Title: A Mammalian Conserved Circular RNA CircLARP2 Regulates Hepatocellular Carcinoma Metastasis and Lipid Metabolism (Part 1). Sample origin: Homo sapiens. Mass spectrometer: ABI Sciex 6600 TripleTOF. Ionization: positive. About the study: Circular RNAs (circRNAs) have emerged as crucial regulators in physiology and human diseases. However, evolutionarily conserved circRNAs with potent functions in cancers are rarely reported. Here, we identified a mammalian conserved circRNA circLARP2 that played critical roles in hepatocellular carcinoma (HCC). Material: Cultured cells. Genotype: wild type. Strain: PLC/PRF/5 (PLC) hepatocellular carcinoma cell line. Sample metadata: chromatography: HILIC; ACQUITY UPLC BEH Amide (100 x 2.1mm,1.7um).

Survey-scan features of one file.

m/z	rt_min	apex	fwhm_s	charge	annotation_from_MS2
843.019	5.21	1.5e6	10	1
925.022	5.21	7.4e5	10	1
1089.027	5.21	2.6e5	9	1
598.013	5.21	2.6e5	14	1
1171.029	5.21	1.6e5	9	1
720.012	5.21	8.3e4	9	1
966.523	5.21	5.9e4	8	1
802.517	5.21	5.8e4	9	1
720.516	5.21	2.5e4	10	2
515.007	5.23	5.6e6	13	-
679.013	5.23	1.8e6	11	1
761.016	5.23	1.2e6	11	1
1007.025	5.23	6.0e5	10	1
434.007	5.23	2.5e5	15	-
1048.026	5.23	8.6e4	9	2
1089.527	5.23	4.1e4	9	2
513.406	5.23	1.7e4	15	1
884.020	5.24	1.4e5	9	1
802.016	5.24	1.4e5	9	1
966.020	5.24	1.3e5	8	1
884.520	5.24	6.5e4	9	1
1130.028	5.24	6.4e4	8	1
925.522	5.24	5.8e4	8	1
1007.526	5.24	4.6e4	9	1
1130.531	5.24	4.1e4	9	1
1171.532	5.24	3.9e4	9	2
638.009	5.24	2.8e4	9	1
772.994	5.24	2.6e4	17	1
1116.361	5.24	2.1e4	7	-
936.997	5.24	1.9e4	8	1
597.009	5.25	2.1e6	13	-
978.001	5.26	1.7e4	17	-
188.999	5.27	1.7e4	17	-
813.995	5.28	2.3e4	16	1
854.996	5.29	2.4e4	15	-
895.998	5.29	2.0e4	15	-
731.993	5.36	2.5e4	18	-
1194.990	5.37	1.7e4	16	1
690.993	5.38	2.4e4	19	1
1112.985	5.39	4.3e4	16	-
948.983	5.40	7.9e4	9	1
1030.983	5.40	5.9e4	13	1
567.988	5.40	3.7e4	18	1
608.987	5.40	2.8e4	17	2
526.986	5.40	2.1e4	15	-
784.976	5.42	8.3e4	9	1
866.979	5.42	7.8e4	8	1
649.989	5.42	2.7e4	19	2
620.970	5.43	9.5e4	9	1
530.979	5.43	3.9e4	12	-
702.973	5.44	8.8e4	9	1
661.971	5.44	1.6e4	8	2
538.966	5.45	8.2e4	11	1
456.964	5.45	5.7e4	12	1
284.971	5.45	3.8e4	11	1
579.967	5.45	1.7e4	6	-
292.958	5.46	1.0e5	10	-
374.961	5.46	4.2e4	12	-
226.987	5.47	3.2e4	6	1
726.932	5.47	2.3e4	6	-
808.935	5.47	1.7e4	6	1
128.953	5.48	1.0e5	9	1
644.928	5.48	2.1e4	7	1
562.926	5.48	1.8e4	5	1
202.968	5.49	2.3e4	11	1
298.023	5.54	6.3e4	4	1
327.051	5.54	5.8e4	2	-
234.997	5.54	1.7e4	4	-
356.078	5.55	1.4e5	3	1
134.017	5.55	1.1e5	4	1
335.092	5.55	3.8e4	4	1
256.979	5.55	3.3e4	4	-
245.048	5.55	2.9e4	3	1
467.106	5.55	2.6e4	3	-
285.041	5.55	2.0e4	4	1
578.135	5.55	1.8e4	3	1
287.069	5.57	5.5e4	4	-
398.095	5.57	3.6e4	3	-
170.031	5.57	3.1e4	9	1
440.118	5.57	2.3e4	3	-
176.038	5.60	1.8e5	4	1
307.109	5.60	1.5e5	5	1
438.176	5.60	3.2e4	5	1
132.076	5.61	2.3e6	6	1	C4H10N3O2+
154.058	5.61	5.1e5	6	1
136.047	5.61	3.5e5	7	1
176.040	5.61	1.8e5	6	1
329.091	5.61	1.4e5	5	-
90.054	5.61	1.2e5	6	1	C3H8NO2+
285.127	5.61	1.2e5	6	1
482.140	5.61	1.1e5	4	1
635.192	5.61	8.0e4	4	1
788.242	5.61	6.8e4	3	1
460.160	5.61	3.0e4	5	1
941.290	5.61	2.6e4	3	1
114.066	5.61	2.6e4	5	1
498.113	5.61	2.6e4	4	-
651.163	5.61	2.3e4	5	1
804.214	5.61	2.1e4	5	1
345.064	5.61	1.9e4	6	1
192.015	5.62	1.7e4	7	-
263.144	5.63	8.1e4	6	1	C8H19N6O4+
416.193	5.63	2.6e4	2	-
192.012	5.63	1.8e4	8	-
184.094	5.69	5.8e4	6	1
162.112	5.71	2.8e6	6	1	C7H16NO3+
323.216	5.71	6.0e4	4	1
118.060	5.71	3.0e4	6	1	C3H8N3O2+
103.038	5.71	2.3e4	5	1
345.197	5.71	2.2e4	3	1	C14H30N2NaO6+
200.067	5.72	2.5e4	6	1
305.069	5.74	6.0e4	10	1
164.028	5.74	5.5e4	12	-
446.108	5.75	4.4e4	13	1
587.149	5.76	1.8e4	10	1
335.094	5.77	1.9e5	5	1
351.068	5.77	1.2e5	5	1
102.054	5.77	7.3e4	13	1
146.091	5.77	2.5e4	6	1
295.126	5.77	1.7e4	5	1
144.101	5.78	1.2e5	5	1
74.060	5.78	9.6e4	13	1
120.065	5.80	1.8e5	12	-	C4H10NO3+
291.020	5.81	1.9e4	4	1
173.028	5.81	1.7e4	6	-
197.090	5.82	5.2e4	7	1
247.057	5.82	4.6e4	4	1	C6H16O8P+
269.039	5.82	2.7e4	4	-
129.065	5.83	3.6e5	7	1	C5H9N2O2+
83.059	5.83	9.5e4	7	1	C4H7N2+
156.076	5.87	2.5e4	9	-
184.073	5.88	3.7e4	9	1
148.042	5.91	5.6e4	6	1
261.145	5.91	5.2e4	5	1
283.126	5.91	2.1e4	5	-
1049.076	5.94	1.8e4	5	1
217.130	5.95	2.4e5	5	1
1048.826	5.95	1.7e4	5	2
406.132	5.99	1.4e5	5	1
422.107	5.99	7.9e4	5	1
104.070	6.00	3.0e4	6	1
87.043	6.00	2.8e4	12	1	C4H7O2+
258.110	6.03	1.7e4	4	-	C8H21NO6P+
241.154	6.04	4.9e4	5	1
261.145	6.04	4.2e4	5	1	C11H21N2O5+
231.170	6.06	7.1e4	5	1
146.117	6.10	1.5e6	5	1	Deoxycarnitine, C7H16NO2 [M]+
365.103	6.15	1.9e4	4	1
381.079	6.15	1.6e4	3	1
406.131	6.16	3.4e4	3	-
483.109	6.16	2.6e4	3	1
422.107	6.16	2.3e4	4	1
467.134	6.16	2.0e4	4	1
124.086	6.16	1.9e4	5	1
279.101	6.17	6.0e4	5	-
170.092	6.17	4.6e4	5	-
171.087	6.17	2.4e4	3	1
217.156	6.17	1.8e4	5	-
297.068	6.18	2.3e4	7	-
298.065	6.18	1.9e4	3	-
160.132	6.20	2.0e5	5	1
361.208	6.20	5.2e4	8	1
538.197	6.21	1.2e5	8	1
343.198	6.21	4.1e4	5	1
257.313	6.22	3.2e4	7	-
258.110	6.23	8.0e6	6	1
515.212	6.23	1.1e6	4	1	C16H41N2O12P2+
794.296	6.23	4.9e5	6	1
104.106	6.23	1.8e5	8	-
772.313	6.23	3.7e4	6	1
665.740	6.23	2.3e4	6	2
537.193	6.24	6.6e5	9	-	C16H40N2NaO12P2+
1051.393	6.24	3.9e4	4	1
810.272	6.24	3.4e4	6	1
553.166	6.25	8.2e4	8	1	C16H40KN2O12P2+
810.262	6.25	3.0e4	6	1
291.116	6.29	3.4e4	6	1
361.204	6.29	3.1e4	3	-
284.106	6.29	2.1e4	10	-
249.053	6.31	9.0e4	9	-	C8H13N2O5S+
271.034	6.31	2.1e4	7	-
311.122	6.32	4.8e4	5	1	Glutamyltyrosine, C14H18N2O6 [M+H]+
297.066	6.32	3.2e4	5	-
285.154	6.32	1.7e4	6	1
296.065	6.33	3.3e5	6	1	C8H20NO6P [M+K]+
280.092	6.34	1.4e6	5	1
221.017	6.34	4.0e4	5	1
467.131	6.34	2.1e4	3	-
203.052	6.36	3.8e5	6	1
247.128	6.36	5.7e4	5	1
192.073	6.37	1.8e4	6	1
198.084	6.39	2.2e4	6	1
170.092	6.40	1.2e5	17	1
178.058	6.40	7.4e4	4	1
517.127	6.40	3.4e4	4	1
734.102	6.41	4.7e4	5	1
124.086	6.41	3.7e4	17	-
497.063	6.41	3.0e4	4	1
260.026	6.41	2.1e4	6	1
750.073	6.41	2.1e4	5	1
238.044	6.42	9.8e4	5	1
971.139	6.42	3.5e4	5	1
254.017	6.42	2.0e4	5	-
195.001	6.42	1.7e4	5	1
216.063	6.43	8.7e4	5	1	C5H15NO6P+
198.052	6.43	2.3e4	4	1
332.146	6.46	1.8e4	4	1
365.104	6.50	2.4e4	12	1
636.085	6.51	3.4e4	4	1
361.181	6.53	5.9e4	5	1
190.070	6.60	1.6e4	4	-	N-acetyl-dl-glutamic acid, C7H11NO5 [M+H]+
156.075	6.67	7.8e5	7	1	histidine, C6H9N3O2 [M+H]+
83.060	6.67	2.2e4	8	-
148.059	6.68	4.9e5	5	1
110.070	6.68	4.8e5	7	1
130.049	6.68	3.2e5	5	1
84.043	6.68	1.8e5	5	1
102.054	6.68	5.8e4	5	1
175.118	6.68	2.1e4	38	1
198.035	6.68	1.9e4	5	-
255.059	6.70	3.1e4	4	1
134.044	6.70	2.8e4	6	1
387.152	6.74	3.6e4	4	1	C13H28N2O9P+
409.134	6.75	8.4e4	4	1
425.108	6.75	7.1e4	5	1	C13H27KN2O9P+
219.097	6.87	3.9e4	5	1	Gamma-Glutamylalanine, C8H14N2O5 [M+H]+
355.072	6.93	3.5e4	5	-
568.185	7.02	8.9e4	5	1
584.157	7.02	2.3e4	5	1
249.107	7.03	9.8e4	5	1
205.082	7.11	1.1e5	7	1	Glutamylglycine, C7H12N2O5 [M+H]+
227.063	7.11	2.2e4	7	1
130.049	7.11	1.7e4	7	1
245.113	7.12	2.1e5	4	1
231.097	7.21	4.4e4	8	1
298.052	7.26	4.0e4	10	1
564.048	7.27	2.4e4	4	1
345.105	7.27	1.9e4	6	1
664.116	7.29	8.6e5	4	1
542.068	7.29	2.6e5	4	1
524.056	7.29	1.7e5	4	1
332.561	7.29	1.4e5	6	2
123.054	7.29	7.5e4	6	1
428.033	7.29	3.7e4	5	1
232.081	7.30	1.7e4	4	-
262.102	7.31	2.9e4	6	1	C9H16N3O6+
608.088	7.33	4.8e5	5	1
625.112	7.33	1.7e4	4	1
204.085	7.34	6.1e5	5	1	C8H14NO5+
138.054	7.34	4.3e5	4	1	C7H8NO2+
335.074	7.34	1.9e5	4	1	C9H20O11P+
168.064	7.34	1.8e5	5	1	C8H10NO3+
405.008	7.34	8.8e4	4	1	C9H15N2O12P2+
371.143	7.34	3.6e4	5	1
630.067	7.34	2.8e4	7	1
422.033	7.34	1.8e4	4	1
186.075	7.36	5.1e5	5	1	C8H12NO4+
144.065	7.36	1.7e5	5	1	C6H10NO3+
126.054	7.36	5.3e4	5	1
96.043	7.36	3.8e4	4	1	C5H6NO+
809.008	7.36	3.0e4	4	1
407.165	7.37	4.2e5	5	1	C16H27N2O10+
426.989	7.37	4.3e4	7	1
112.999	7.38	2.0e4	20	-
489.114	7.41	1.1e5	4	1
490.223	7.43	3.0e4	4	1
156.076	7.45	1.6e5	10	1
110.070	7.49	9.4e4	10	-	C5H8N3+
346.039	7.50	2.8e4	3	1
324.058	7.51	7.1e4	4	1
729.397	7.51	2.9e4	5	3
615.151	7.51	2.4e4	5	1
112.049	7.51	1.9e4	5	-
348.070	7.55	6.1e5	14	1
307.058	7.55	5.2e4	4	1	C10H15N2O7S+
289.048	7.55	2.2e4	4	1
136.061	7.55	2.1e4	14	1
405.009	7.56	3.0e5	5	1
247.093	7.56	5.7e4	5	1	C10H11N6O2+
584.086	7.56	3.8e4	6	1	Uridine diphosphate glucose, C15H24N2O17P2 [M+NH4]+
422.035	7.56	3.8e4	6	-
426.991	7.56	3.3e4	7	1
204.086	7.56	3.0e4	4	-	C8H14NO5+
186.075	7.56	2.9e4	4	1
809.008	7.56	2.8e4	4	1
366.138	7.56	2.4e4	4	1
138.054	7.56	2.2e4	4	1
212.043	7.57	2.8e5	5	1
132.076	7.57	2.6e4	6	-	C4H10N3O2+
469.103	7.58	2.8e4	5	1
423.076	7.58	2.7e4	3	1	C8H21N6O10P2+
277.139	7.62	3.9e4	7	1
180.087	7.62	3.4e4	7	1
305.097	7.62	2.2e4	4	1
234.086	7.65	1.2e5	5	1	C11H12N3O3+
123.055	7.65	3.8e4	6	-
444.029	7.72	2.0e4	5	1
324.045	7.73	2.5e4	10	-
284.052	7.75	8.4e4	9	1
302.062	7.76	1.7e4	10	1
203.149	7.78	3.2e4	35	-	C8H19N4O2+
473.146	7.80	1.9e4	4	-
259.091	7.82	2.0e4	4	-
198.026	7.83	4.1e4	5	1
427.093	7.83	2.6e4	5	-
277.102	7.85	1.6e5	4	1
428.035	7.85	5.7e4	16	-
245.076	7.86	8.5e4	3	1
263.086	7.86	4.3e4	3	-
484.115	7.87	2.0e5	5	1
314.963	7.87	2.3e4	7	1
840.911	7.87	1.7e4	4	2
292.982	7.88	1.5e5	5	1
334.124	7.88	1.1e5	4	1
310.008	7.88	7.3e4	5	1
176.993	7.88	6.0e4	5	1
422.033	7.98	1.9e4	11	-
223.073	8.03	2.0e4	24	1
405.008	8.04	8.4e4	10	1	C9H15N2O12P2+
389.130	8.04	3.7e4	9	1
352.115	8.04	3.0e4	10	-	C12H22N3O7S+
72.080	8.04	2.3e4	12	-
246.180	8.06	8.8e4	8	1	C11H24N3O3+
322.076	8.06	4.7e4	3	1	C11H16NO10+
508.001	8.06	2.6e4	8	1
375.222	8.07	2.8e4	3	1
427.094	8.08	7.8e4	9	1
170.057	8.10	8.7e4	11	1
404.023	8.10	1.9e4	9	-
337.897	8.11	3.5e4	3	-
357.250	8.11	2.0e4	8	-
175.118	8.12	4.0e4	16	1
357.246	8.12	2.3e4	8	1
338.075	8.12	1.9e4	7	1
484.274	8.13	9.7e4	5	1
392.127	8.13	2.6e4	5	1
242.642	8.14	3.5e5	5	2
484.973	8.14	3.3e4	5	1
369.249	8.16	1.1e5	8	1
556.134	8.17	2.0e4	5	1
613.156	8.19	7.6e4	4	1
307.084	8.20	4.8e4	4	2
262.049	8.21	4.6e4	8	-
889.121	8.23	3.0e4	3	1
353.121	8.24	1.7e4	8	-
186.076	8.25	4.9e4	7	-
166.062	8.28	1.7e4	17	-
104.106	8.29	5.7e4	13	-
184.072	8.30	6.4e6	22	1	C5H15NO4P+
124.999	8.30	6.5e4	21	-
98.983	8.30	2.7e4	17	-
183.508	8.31	3.0e4	10	-
367.138	8.32	2.6e6	14	1	C10H29N2O8P2+
550.202	8.32	7.6e4	10	-
948.462	8.32	2.3e4	3	2
948.214	8.32	1.8e4	3	2
206.054	8.33	5.2e4	22	1
287.173	8.36	2.8e4	10	-
551.204	8.36	1.8e4	9	-
86.096	8.40	3.8e4	20	1	C5H12N+
358.181	8.52	3.4e4	15	-
203.149	8.52	1.7e4	9	1
369.144	8.52	2.2e4	6	-
188.174	8.59	1.8e4	18	-
175.116	8.63	3.0e4	5	-
857.573	8.67	3.5e4	5	-
714.728	8.67	2.4e4	5	-
952.858	8.67	2.4e4	5	-
857.472	8.68	4.3e4	4	-
857.376	8.68	3.8e4	5	-
779.703	8.68	3.7e4	5	-
952.411	8.68	3.5e4	5	3
779.430	8.68	3.4e4	5	-
714.647	8.68	3.4e4	4	-
714.811	8.68	3.2e4	3	-
779.519	8.68	3.2e4	5	-
714.563	8.68	3.1e4	5	-
1071.593	8.68	2.9e4	5	-
1071.333	8.68	2.9e4	5	2
857.273	8.68	2.9e4	5	2
857.673	8.68	2.6e4	5	-
779.789	8.68	2.2e4	5	-
1071.462	8.68	2.2e4	5	1
714.894	8.68	1.9e4	5	-
659.746	8.68	1.9e4	5	-
779.347	8.68	1.7e4	4	-
659.827	8.68	1.7e4	4	-
952.520	8.69	3.7e4	5	-
779.613	8.69	3.0e4	5	-
1071.211	8.69	2.0e4	4	2
779.800	8.69	1.7e4	5	-
262.050	8.77	7.6e4	38	-
400.143	9.00	1.7e4	6	-
358.183	9.05	4.1e4	55	-
399.143	9.06	9.0e4	66	1
156.076	9.06	3.8e4	67	1
110.070	9.16	2.6e4	65	-
262.050	9.28	3.1e4	22	-
175.118	9.33	6.8e4	59	1
188.174	9.56	1.7e4	55	-
